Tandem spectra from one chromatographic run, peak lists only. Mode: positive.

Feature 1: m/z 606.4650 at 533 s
173.1518 = 11.0
214.1565 = 13.0
365.1349 = 22.1
423.3588 = 24.7
597.9515 = 13.4
598.4529 = 15.8
598.9534 = 20.6
599.4548 = 13.0
600.4319 = 12.5
606.4653 = 100.0

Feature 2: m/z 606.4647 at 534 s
115.1096 = 5.9
117.0896 = 7.7
173.1518 = 12.0
231.1954 = 6.7
423.3561 = 6.1
597.9568 = 27.8
598.4570 = 16.9
598.9598 = 7.2
600.4294 = 10.8
606.4659 = 100.0

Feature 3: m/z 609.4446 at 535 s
115.1106 = 13.6
173.1528 = 12.2
597.9523 = 22.3
598.4502 = 21.8
598.9565 = 16.9
600.9393 = 16.1
606.4678 = 60.8
606.9698 = 70.1
607.4693 = 40.6
609.4481 = 100.0

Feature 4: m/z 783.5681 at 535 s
115.1094 = 12.5
173.1510 = 12.5
231.1966 = 7.7
365.1349 = 26.6
772.5793 = 7.7
780.5959 = 100.0
781.0950 = 96.0
781.5964 = 40.6
781.8753 = 9.4
783.5743 = 73.2

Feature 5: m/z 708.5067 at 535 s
327.0799 = 7.7
365.1350 = 100.0
366.1366 = 24.5
383.1418 = 12.0
439.1983 = 12.8
440.2071 = 12.1
495.2655 = 13.2
663.4526 = 17.0
664.4550 = 7.7
708.5129 = 18.7

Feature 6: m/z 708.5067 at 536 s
327.0775 = 7.6
365.1352 = 100.0
366.1364 = 32.9
383.1401 = 23.5
439.2056 = 27.3
440.2076 = 8.4
495.2630 = 14.2
663.4484 = 39.2
664.4590 = 9.0
708.5067 = 29.3

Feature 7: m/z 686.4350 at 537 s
167.0984 = 17.1
173.1533 = 26.0
199.1344 = 21.9
247.1283 = 18.5
260.9174 = 17.8
261.7177 = 24.6
425.0506 = 17.8
609.3939 = 17.8
684.4989 = 29.4
686.4366 = 100.0

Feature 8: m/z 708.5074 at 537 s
327.0764 = 14.0
365.1340 = 100.0
366.1375 = 18.1
383.1384 = 16.5
439.2015 = 23.3
440.2024 = 11.0
495.2596 = 12.2
663.4505 = 35.0
664.4539 = 20.1
708.5103 = 28.4

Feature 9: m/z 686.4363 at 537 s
135.0784 = 14.4
213.1568 = 19.2
323.2932 = 20.3
403.2445 = 21.4
496.2899 = 16.0
518.3658 = 17.6
665.4443 = 28.9
666.4532 = 23.5
683.4941 = 16.6
686.4360 = 100.0

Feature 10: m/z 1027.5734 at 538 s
365.1338 = 100.0
366.1385 = 34.2
367.1342 = 8.9
411.3010 = 4.8
495.2629 = 4.3
551.3293 = 5.5
664.4537 = 6.2
685.4280 = 18.5
686.4459 = 10.0
1025.6685 = 4.5

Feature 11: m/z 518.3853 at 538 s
105.0310 = 40.9
177.0875 = 92.1
227.1765 = 22.7
233.1150 = 59.1
295.2693 = 29.5
383.2530 = 25.0
477.3158 = 70.5
505.3754 = 26.1
515.4592 = 31.8
518.3906 = 100.0

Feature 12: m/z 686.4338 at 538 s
115.0762 = 6.4
195.1344 = 6.9
230.1590 = 6.4
385.1467 = 9.2
441.2104 = 6.4
649.5273 = 6.4
665.4609 = 8.4
683.5355 = 7.3
684.6606 = 6.7
686.4416 = 100.0

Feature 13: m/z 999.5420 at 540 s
298.7576 = 4.5
309.1664 = 3.9
337.1034 = 100.0
338.1079 = 29.2
339.1079 = 6.0
685.4356 = 22.4
686.4381 = 5.8
995.8119 = 4.9
997.7442 = 4.9
999.5418 = 11.0

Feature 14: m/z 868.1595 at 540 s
115.1087 = 35.1
173.1509 = 57.3
175.1343 = 16.1
279.2251 = 14.5
309.2834 = 14.9
331.2275 = 13.7
365.1289 = 14.5
865.6448 = 13.3
866.6570 = 12.9
868.1566 = 100.0

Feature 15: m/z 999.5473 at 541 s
337.1048 = 100.0
338.1053 = 24.5
339.1080 = 6.2
506.0822 = 4.9
569.9236 = 4.9
685.1810 = 5.2
685.4385 = 15.5
686.4441 = 10.3
922.1010 = 5.8
999.5417 = 7.3

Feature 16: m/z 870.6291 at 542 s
115.1111 = 15.4
173.1519 = 28.5
175.1332 = 15.8
215.1616 = 17.8
231.1895 = 18.6
337.1030 = 16.2
867.6499 = 76.3
868.1583 = 100.0
868.6529 = 66.8
870.6348 = 80.6

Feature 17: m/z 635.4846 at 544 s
117.0912 = 9.5
211.0967 = 11.9
337.0963 = 11.4
429.2834 = 10.0
626.9668 = 18.4
627.4918 = 11.7
627.9976 = 8.9
632.4459 = 14.9
633.4769 = 11.9
635.4858 = 100.0

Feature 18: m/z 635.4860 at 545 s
117.0903 = 7.8
175.1291 = 11.5
298.7348 = 6.2
365.1396 = 7.3
626.9758 = 23.7
627.4758 = 18.3
627.9783 = 13.7
633.4092 = 8.3
633.4602 = 10.7
635.4882 = 100.0

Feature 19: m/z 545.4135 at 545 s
145.1004 = 6.7
148.0984 = 7.0
151.0747 = 8.6
199.1261 = 7.0
251.1989 = 8.6
253.1595 = 7.6
261.1454 = 8.9
278.9859 = 8.3
292.2097 = 8.6
545.4122 = 100.0

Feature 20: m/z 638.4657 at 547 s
115.1095 = 10.4
173.1519 = 14.6
231.1956 = 7.9
626.9716 = 19.5
627.4792 = 11.9
629.4509 = 9.1
635.4879 = 56.7
635.9899 = 61.7
636.4914 = 30.3
638.4683 = 100.0

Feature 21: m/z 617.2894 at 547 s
175.1279 = 7.8
177.0880 = 8.0
214.1508 = 5.8
269.2478 = 6.0
309.2893 = 5.8
327.2502 = 8.0
365.1406 = 7.0
600.4350 = 6.8
615.4612 = 6.2
617.2919 = 100.0

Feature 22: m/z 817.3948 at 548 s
105.0341 = 6.2
177.0905 = 7.8
327.2537 = 5.5
365.1305 = 8.5
399.1740 = 6.2
545.2234 = 7.3
641.3106 = 6.5
813.6442 = 6.0
815.5568 = 5.7
817.3972 = 100.0

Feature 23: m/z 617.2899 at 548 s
111.0408 = 12.8
117.0874 = 11.6
309.2802 = 11.3
327.2545 = 10.7
473.3062 = 11.9
601.3102 = 14.9
614.4670 = 10.7
615.4261 = 15.8
615.4694 = 20.3
617.2913 = 100.0

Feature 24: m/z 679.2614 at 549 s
265.1449 = 3.1
323.2927 = 3.6
337.1046 = 54.5
338.1066 = 13.2
365.1354 = 100.0
366.1383 = 16.4
367.1438 = 4.3
659.4816 = 2.7
663.4509 = 5.2
677.5134 = 6.0

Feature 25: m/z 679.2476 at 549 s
283.2562 = 8.0
337.1034 = 55.8
338.1068 = 14.3
365.1333 = 100.0
366.1373 = 24.7
367.1403 = 5.7
663.4495 = 3.9
676.5059 = 3.2
677.4644 = 3.6
677.5034 = 2.9

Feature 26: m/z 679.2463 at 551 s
269.7172 = 4.3
283.2655 = 4.3
299.7341 = 2.7
337.1030 = 53.0
338.1077 = 13.1
339.1021 = 4.5
365.1344 = 100.0
366.1375 = 24.0
367.1462 = 4.1
664.4525 = 2.6

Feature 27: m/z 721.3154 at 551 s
105.0340 = 12.9
175.1263 = 10.0
177.0873 = 11.4
264.1808 = 7.9
283.2628 = 9.1
381.1074 = 22.3
381.2611 = 11.1
510.4026 = 8.8
719.5076 = 8.2
721.3145 = 100.0

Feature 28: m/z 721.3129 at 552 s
173.1560 = 11.3
177.0892 = 18.8
227.1957 = 15.1
233.1700 = 11.3
267.1850 = 11.3
291.2079 = 13.4
717.5168 = 15.1
718.5048 = 16.7
719.4916 = 24.3
721.3202 = 100.0

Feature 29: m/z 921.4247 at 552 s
178.0930 = 32.3
229.9203 = 28.7
309.2762 = 20.1
321.9300 = 27.6
433.9430 = 29.4
565.9593 = 24.0
677.9744 = 86.0
678.9722 = 38.0
789.9905 = 98.6
921.4257 = 100.0

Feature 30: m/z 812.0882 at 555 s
173.1535 = 15.2
269.7084 = 8.7
283.2590 = 46.9
284.2657 = 19.1
285.2682 = 10.4
365.1314 = 11.0
808.6855 = 28.4
809.6125 = 100.0
810.1127 = 82.1
812.0908 = 46.6

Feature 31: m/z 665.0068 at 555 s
131.0877 = 21.6
173.1524 = 26.9
231.1930 = 20.9
298.7366 = 25.4
325.1982 = 22.4
661.4557 = 34.3
662.4933 = 31.3
662.5005 = 24.6
663.4766 = 70.1
665.0103 = 100.0

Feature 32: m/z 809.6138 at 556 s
115.1102 = 20.3
117.0905 = 11.5
173.1535 = 12.6
233.1743 = 8.2
283.2607 = 61.0
284.2664 = 9.6
313.2700 = 9.1
365.1398 = 19.8
807.5978 = 17.9
809.6129 = 100.0

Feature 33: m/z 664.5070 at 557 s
115.1099 = 14.2
117.0906 = 5.8
173.1523 = 6.9
365.1343 = 7.2
655.9946 = 9.8
656.4971 = 7.5
658.9666 = 5.0
661.8591 = 4.6
662.5023 = 7.5
664.5076 = 100.0

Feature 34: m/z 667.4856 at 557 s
115.1107 = 15.5
117.0892 = 11.0
173.1514 = 12.2
233.1782 = 11.4
655.9959 = 16.3
656.4991 = 25.0
664.5067 = 100.0
665.0083 = 90.0
665.5108 = 61.5
667.4895 = 60.7

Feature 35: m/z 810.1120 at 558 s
115.1088 = 17.7
117.0893 = 18.8
173.1531 = 25.5
231.1915 = 27.7
283.2612 = 54.2
284.2638 = 22.7
806.5584 = 15.6
807.5929 = 14.2
808.5969 = 28.0
810.1143 = 100.0

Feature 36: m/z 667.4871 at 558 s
173.1521 = 16.9
231.1953 = 7.0
655.9987 = 8.0
656.5017 = 14.0
656.9932 = 5.3
659.4810 = 6.7
664.5081 = 62.3
665.0082 = 67.7
665.5108 = 38.6
667.4868 = 100.0

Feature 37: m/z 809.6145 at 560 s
115.1097 = 15.4
117.0883 = 16.0
173.1497 = 26.0
231.1918 = 11.6
283.2608 = 70.4
365.1310 = 12.2
807.5942 = 10.6
807.6834 = 12.7
808.1017 = 11.1
809.6113 = 100.0

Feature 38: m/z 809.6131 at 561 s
115.1113 = 13.4
159.1311 = 5.6
173.1520 = 15.3
233.1749 = 7.2
283.2604 = 44.1
337.1045 = 6.4
365.1279 = 6.8
801.1034 = 5.7
807.6057 = 6.0
809.6172 = 100.0

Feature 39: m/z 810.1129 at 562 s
115.1089 = 11.8
117.0909 = 11.5
173.1514 = 17.9
175.1329 = 8.5
231.1907 = 14.2
233.1728 = 11.3
283.2610 = 100.0
284.2634 = 21.5
499.3417 = 8.9
810.1149 = 90.5

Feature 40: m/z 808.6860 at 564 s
115.1120 = 27.2
173.1538 = 55.7
231.1951 = 25.3
233.1732 = 17.9
243.1772 = 18.2
269.7146 = 25.5
283.2612 = 100.0
284.2619 = 20.7
801.1096 = 17.7
808.6851 = 95.4

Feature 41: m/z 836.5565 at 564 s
309.2768 = 50.0
310.2821 = 27.6
311.3029 = 37.8
337.0971 = 33.7
495.2921 = 34.7
525.3668 = 36.7
709.4235 = 48.0
833.6085 = 57.2
834.6871 = 81.7
836.5505 = 100.0

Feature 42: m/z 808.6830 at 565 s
115.1084 = 16.4
173.1515 = 17.4
231.1970 = 15.3
269.7154 = 32.5
270.2184 = 15.6
272.1912 = 21.5
283.2618 = 100.0
284.2649 = 15.3
298.7394 = 16.4
808.6868 = 80.6

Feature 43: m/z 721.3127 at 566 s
177.0857 = 15.4
281.2434 = 15.0
283.2610 = 29.1
307.2607 = 15.4
309.2765 = 15.0
379.9173 = 13.4
717.5316 = 18.0
718.6200 = 21.2
719.5099 = 14.1
721.3149 = 100.0

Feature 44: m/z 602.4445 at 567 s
133.0873 = 13.9
215.1413 = 15.0
232.1815 = 15.0
309.2800 = 15.6
317.1720 = 38.9
321.1916 = 13.9
338.1054 = 13.9
342.2380 = 14.4
365.1309 = 16.7
602.4443 = 100.0

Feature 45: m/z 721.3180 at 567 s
177.0895 = 29.8
283.2628 = 48.8
284.2711 = 31.3
309.2785 = 13.9
377.1826 = 14.3
717.5348 = 16.3
718.5360 = 17.5
718.5915 = 27.8
719.5283 = 20.2
721.3214 = 100.0

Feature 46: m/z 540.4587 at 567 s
99.0429 = 7.8
175.1080 = 12.2
193.1225 = 19.0
211.1316 = 100.0
212.1358 = 15.7
250.2534 = 12.2
268.2665 = 9.1
505.4791 = 10.7
522.4881 = 20.8
523.4935 = 19.4

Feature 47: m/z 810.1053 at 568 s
115.1109 = 12.6
117.0887 = 20.2
173.1517 = 24.0
231.1975 = 8.8
283.2612 = 95.3
284.2611 = 13.1
806.6189 = 7.9
806.6809 = 9.3
807.6017 = 8.4
810.1165 = 100.0

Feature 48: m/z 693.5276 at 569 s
115.1100 = 10.1
253.2102 = 10.1
255.2294 = 13.1
309.2766 = 11.8
365.1306 = 14.3
381.1010 = 14.3
407.3634 = 9.0
690.5171 = 13.1
691.5068 = 14.1
693.5319 = 100.0

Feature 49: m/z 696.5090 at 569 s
115.1096 = 9.4
309.2776 = 15.3
337.1033 = 9.6
365.1327 = 15.1
685.0219 = 12.6
693.5302 = 60.2
693.9641 = 12.8
694.0315 = 100.0
694.5303 = 41.7
696.5094 = 60.5

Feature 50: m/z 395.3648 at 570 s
105.0686 = 13.9
111.1154 = 11.2
133.0856 = 31.5
145.0992 = 13.9
151.0330 = 9.4
158.9655 = 12.0
159.1146 = 14.6
195.1202 = 27.3
199.1471 = 12.7
395.3613 = 100.0

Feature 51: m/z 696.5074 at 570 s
115.1115 = 10.1
117.0910 = 11.5
173.1521 = 10.7
233.1728 = 12.3
309.2757 = 23.2
381.1114 = 9.9
693.5271 = 86.9
694.0315 = 100.0
694.5317 = 42.8
696.5067 = 73.7

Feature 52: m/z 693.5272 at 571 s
115.1106 = 5.9
117.0882 = 5.5
173.1496 = 7.3
231.1921 = 4.5
365.1382 = 4.1
381.1111 = 6.3
685.0193 = 4.0
685.5167 = 6.9
686.0172 = 5.9
693.5302 = 100.0

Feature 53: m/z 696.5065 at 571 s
115.1110 = 10.1
173.1540 = 19.8
233.1773 = 14.7
309.2786 = 10.5
685.0148 = 8.7
685.5161 = 21.8
693.5287 = 100.0
694.0286 = 84.7
694.5294 = 41.9
696.5113 = 94.7

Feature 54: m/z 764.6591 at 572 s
173.1520 = 16.2
231.1889 = 16.7
267.1528 = 17.1
281.2432 = 17.5
283.2617 = 78.3
284.2712 = 31.2
323.2924 = 30.4
762.5338 = 14.2
762.6636 = 22.5
764.6592 = 100.0

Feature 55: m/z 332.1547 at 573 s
105.0316 = 23.5
119.0818 = 3.6
123.9293 = 3.8
129.9817 = 3.8
139.9441 = 4.9
149.0584 = 100.0
150.0603 = 17.7
185.9010 = 4.1
267.1577 = 4.1
330.1721 = 4.0

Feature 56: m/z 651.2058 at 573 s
203.1698 = 6.8
295.1843 = 8.7
309.2820 = 8.3
333.2499 = 8.1
337.1030 = 100.0
338.1064 = 39.0
365.1331 = 11.0
619.5009 = 6.6
647.4544 = 6.8
649.4586 = 10.8

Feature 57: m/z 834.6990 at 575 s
95.0893 = 10.0
267.1590 = 9.7
301.8998 = 9.7
309.2777 = 70.2
310.2838 = 9.4
365.1366 = 13.9
377.3328 = 12.6
832.0931 = 11.7
832.6087 = 16.5
834.7000 = 100.0

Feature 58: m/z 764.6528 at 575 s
203.1667 = 11.4
241.2041 = 11.9
283.2612 = 86.9
284.2667 = 37.7
301.8929 = 13.1
331.2383 = 11.9
762.6296 = 27.1
763.0161 = 13.1
763.0654 = 16.5
764.6575 = 100.0

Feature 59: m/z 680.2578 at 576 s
283.2599 = 3.5
284.2645 = 2.4
337.1040 = 43.1
338.1069 = 11.0
339.1098 = 2.2
365.1340 = 100.0
366.1363 = 22.8
367.1393 = 4.4
677.5687 = 2.5
678.4989 = 2.5

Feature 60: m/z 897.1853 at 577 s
101.0963 = 10.1
115.1117 = 24.7
173.1514 = 28.6
175.1325 = 22.5
192.9409 = 12.3
231.1892 = 10.1
233.1695 = 13.7
307.2534 = 10.1
894.1635 = 12.3
897.1804 = 100.0

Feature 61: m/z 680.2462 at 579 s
283.2612 = 3.5
323.2968 = 4.5
337.1039 = 54.1
338.1046 = 8.7
365.1339 = 100.0
366.1366 = 34.0
367.1314 = 5.9
663.4409 = 4.0
678.4713 = 3.8
678.6198 = 2.8

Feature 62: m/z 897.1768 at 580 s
117.0918 = 10.9
173.1512 = 22.1
231.1922 = 8.6
233.1765 = 9.5
234.1788 = 16.1
291.2195 = 7.8
337.0976 = 8.9
894.7006 = 10.1
894.7893 = 8.6
897.1771 = 100.0

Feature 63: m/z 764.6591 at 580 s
173.1533 = 22.9
231.1976 = 10.0
283.2622 = 67.4
284.2636 = 39.0
328.7713 = 9.7
365.1338 = 10.3
421.2168 = 10.6
761.6297 = 10.6
762.6379 = 20.2
764.6588 = 100.0

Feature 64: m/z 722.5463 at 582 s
173.1526 = 24.0
231.1948 = 22.6
283.2613 = 83.7
284.2636 = 19.8
381.1068 = 21.2
719.5883 = 15.2
720.0734 = 14.5
720.5165 = 20.8
720.6321 = 57.6
722.5488 = 100.0

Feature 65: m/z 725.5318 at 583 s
173.1499 = 15.7
284.2697 = 15.7
337.0991 = 30.4
381.1109 = 24.7
412.3706 = 14.4
722.3250 = 25.8
722.5503 = 87.3
723.0557 = 53.5
723.5637 = 47.5
725.5327 = 100.0

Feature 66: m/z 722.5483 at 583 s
115.1139 = 14.0
173.1501 = 12.4
283.2611 = 29.1
381.1086 = 13.8
714.5393 = 12.6
719.8854 = 8.0
720.2091 = 16.6
720.5435 = 7.8
720.6291 = 34.9
722.5508 = 100.0

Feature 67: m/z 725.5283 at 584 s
115.1097 = 17.6
173.1513 = 22.3
337.1025 = 23.2
365.1279 = 15.0
381.1067 = 18.3
722.3145 = 23.4
722.5502 = 100.0
723.0540 = 85.3
723.5638 = 59.0
725.5294 = 75.9

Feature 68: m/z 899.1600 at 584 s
115.0741 = 13.5
115.1099 = 15.5
117.0898 = 28.3
173.1517 = 44.2
175.1349 = 18.7
214.1508 = 14.7
308.2336 = 14.3
896.6744 = 99.6
897.1851 = 99.2
899.1652 = 100.0

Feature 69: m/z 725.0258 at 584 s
115.1096 = 14.3
173.1511 = 10.6
337.1043 = 6.9
365.1363 = 6.1
721.3177 = 15.4
721.6396 = 9.0
722.3209 = 10.8
722.5519 = 100.0
723.0509 = 64.3
725.0281 = 63.6

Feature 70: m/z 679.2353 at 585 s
231.1945 = 3.5
283.2601 = 4.3
284.2651 = 4.5
337.1032 = 48.1
338.1066 = 14.0
339.1119 = 4.0
365.1345 = 100.0
366.1360 = 21.8
367.1406 = 4.7
677.5182 = 2.9

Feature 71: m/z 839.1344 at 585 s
115.1099 = 23.4
117.0883 = 19.1
173.1533 = 29.8
227.1998 = 26.8
231.1922 = 21.3
309.2785 = 14.0
310.2836 = 23.4
613.4850 = 16.2
836.6841 = 14.5
839.1387 = 100.0

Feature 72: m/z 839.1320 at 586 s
99.0834 = 26.2
173.1499 = 71.7
227.1990 = 31.7
231.1985 = 25.5
247.1658 = 27.6
269.2492 = 24.8
291.2086 = 33.1
309.2822 = 50.3
836.6379 = 25.5
839.1374 = 100.0

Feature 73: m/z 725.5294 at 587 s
115.1101 = 6.3
117.0896 = 5.9
173.1519 = 12.4
337.1013 = 6.4
714.5433 = 5.6
722.3271 = 9.3
722.5485 = 97.4
723.0524 = 100.0
723.5519 = 35.0
725.5317 = 88.1

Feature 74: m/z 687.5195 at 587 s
273.2605 = 7.4
283.2558 = 10.0
309.2781 = 100.0
310.2774 = 16.5
345.2442 = 6.9
365.1394 = 7.4
684.4968 = 7.7
684.8304 = 9.6
685.5389 = 13.6
687.5104 = 57.4

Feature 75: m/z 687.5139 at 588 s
309.2754 = 100.0
310.2824 = 17.3
311.2933 = 8.1
377.2206 = 7.6
439.2845 = 7.6
679.1516 = 7.3
684.4821 = 9.2
684.5175 = 9.2
685.5060 = 17.3
687.5194 = 84.5

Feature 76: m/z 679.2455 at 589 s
283.2608 = 6.8
284.2668 = 4.1
337.1034 = 53.6
338.1092 = 13.7
361.2384 = 7.0
365.1331 = 100.0
366.1383 = 26.3
367.1431 = 5.9
379.2516 = 5.7
676.6050 = 4.3

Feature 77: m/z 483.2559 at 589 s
107.9680 = 9.6
112.0817 = 13.0
141.1122 = 100.0
142.1112 = 15.7
143.1133 = 10.3
226.9511 = 16.1
243.9404 = 10.0
283.1709 = 9.6
305.8125 = 9.2
341.1095 = 17.6

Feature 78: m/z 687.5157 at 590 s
95.0854 = 10.9
117.0855 = 17.2
241.2165 = 12.1
270.2126 = 10.5
309.2766 = 100.0
310.2770 = 22.7
401.2280 = 10.9
684.5378 = 13.3
685.5015 = 28.1
687.5194 = 79.7

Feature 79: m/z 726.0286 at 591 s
115.1126 = 18.7
117.0903 = 13.9
173.1509 = 35.5
337.1016 = 24.6
381.1061 = 16.1
382.1142 = 12.3
722.5543 = 87.4
723.0510 = 100.0
723.5558 = 63.6
726.0350 = 63.3

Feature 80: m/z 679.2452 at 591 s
259.9551 = 2.0
283.2597 = 8.3
284.2669 = 2.7
308.2673 = 3.0
337.1037 = 65.2
338.1047 = 8.9
365.1340 = 100.0
366.1374 = 26.1
676.5947 = 3.7
677.6099 = 2.3

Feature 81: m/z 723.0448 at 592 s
115.1081 = 13.5
173.1514 = 28.4
283.2607 = 69.8
284.2662 = 26.0
381.1045 = 25.3
715.0390 = 15.1
720.6364 = 27.1
721.3158 = 14.1
721.5272 = 14.8
723.0521 = 100.0

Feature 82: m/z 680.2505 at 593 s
226.9506 = 1.5
283.2582 = 2.8
337.1039 = 43.4
338.1070 = 7.7
339.1077 = 2.0
365.1342 = 100.0
366.1347 = 22.9
366.2064 = 1.6
367.1458 = 4.3
677.6070 = 2.1

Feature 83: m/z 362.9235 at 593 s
105.0315 = 31.1
106.0319 = 6.4
140.9927 = 5.9
158.9632 = 9.6
163.0740 = 100.0
164.0784 = 20.0
226.9482 = 26.8
329.7278 = 5.9
343.1514 = 7.3
346.2070 = 5.6

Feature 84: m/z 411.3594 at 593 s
121.1036 = 8.3
133.0849 = 9.1
161.1363 = 8.7
177.0903 = 25.4
201.1033 = 13.6
207.2107 = 9.1
215.0245 = 8.3
279.2184 = 8.3
352.8153 = 8.3
411.3604 = 100.0

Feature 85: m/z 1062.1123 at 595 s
98.0747 = 5.5
112.0856 = 18.4
141.1124 = 100.0
142.1155 = 11.0
167.0753 = 5.3
317.6875 = 5.1
663.4154 = 5.1
877.5359 = 5.1
1006.0228 = 4.7
1042.0123 = 4.7

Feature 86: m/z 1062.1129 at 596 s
98.0707 = 6.2
112.0887 = 15.8
141.1116 = 100.0
142.1142 = 16.1
151.0771 = 7.3
170.1033 = 6.2
257.1162 = 6.2
559.3270 = 8.8
912.0219 = 6.8
1049.4637 = 6.2

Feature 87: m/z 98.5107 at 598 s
90.0082 = 100.0

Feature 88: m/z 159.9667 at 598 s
97.9669 = 100.0
98.9702 = 29.4
105.0308 = 15.9
106.9909 = 19.2
113.9611 = 30.6
117.9324 = 17.1
128.9473 = 15.1
131.9701 = 15.1
141.9568 = 63.3
159.9661 = 20.8

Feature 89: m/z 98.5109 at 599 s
90.0051 = 100.0
91.0084 = 44.5

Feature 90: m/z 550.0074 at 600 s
115.9579 = 34.9
526.9933 = 100.0
527.4950 = 13.9
527.9952 = 15.5
538.4998 = 62.3
538.9982 = 21.9
539.5046 = 38.8
539.9966 = 15.5
541.0012 = 14.2
550.0085 = 22.1

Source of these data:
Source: Homo sapiens
MS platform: maXis
Study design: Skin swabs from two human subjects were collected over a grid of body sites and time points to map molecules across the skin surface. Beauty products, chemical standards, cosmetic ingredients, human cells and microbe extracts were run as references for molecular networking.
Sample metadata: material: skin swab
Study: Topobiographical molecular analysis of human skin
